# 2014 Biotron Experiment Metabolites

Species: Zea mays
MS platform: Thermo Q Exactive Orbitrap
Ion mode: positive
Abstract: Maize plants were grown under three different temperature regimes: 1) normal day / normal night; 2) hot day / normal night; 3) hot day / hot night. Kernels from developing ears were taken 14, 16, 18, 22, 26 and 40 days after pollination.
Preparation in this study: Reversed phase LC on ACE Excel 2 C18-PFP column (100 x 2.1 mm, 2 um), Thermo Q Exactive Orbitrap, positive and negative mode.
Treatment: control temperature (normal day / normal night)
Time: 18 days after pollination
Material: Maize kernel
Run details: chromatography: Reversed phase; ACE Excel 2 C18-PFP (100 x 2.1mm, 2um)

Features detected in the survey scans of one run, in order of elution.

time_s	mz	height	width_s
48	293.0842	1.6e5	3
48	409.0811	1.5e5	2
48	343.1114	1.4e5	3
48	142.0502	1.4e5	3
48	411.1063	1.3e5	1
48	170.0580	5.2e5	3
48	228.1446	3.9e5	4
48	279.0479	3.3e5	4
48	105.0553	2.6e5	4
48	201.0163	2.0e5	3
48	407.0659	1.7e5	3
48	290.0638	1.6e5	3
48	352.1085	1.3e5	2
48	246.1339	1.3e5	3
48	247.0578	1.3e5	3
48	342.1398	1.2e5	2
49	408.0901	1.2e6	3
49	130.0865	1.1e6	3
49	252.1082	6.8e5	3
49	249.0637	6.2e5	2
49	223.9725	5.8e5	2
49	207.9986	4.6e5	3
49	290.0756	4.5e5	4
49	277.1394	3.9e5	3
49	226.1285	3.6e5	3
49	259.0694	2.1e5	1
49	202.0481	2.0e5	2
49	487.0020	2.0e5	2
49	384.0589	1.8e5	1
49	123.0657	1.7e5	5
49	192.0555	1.6e5	4
49	449.1181	1.6e5	2
49	124.0394	1.5e5	3
49	366.0710	1.5e5	4
49	447.1029	1.4e5	2
49	243.1186	1.3e5	2
49	164.0920	1.1e6	3
49	122.0276	1.1e6	3
49	368.0867	2.5e5	3
49	86.0325	2.4e5	2
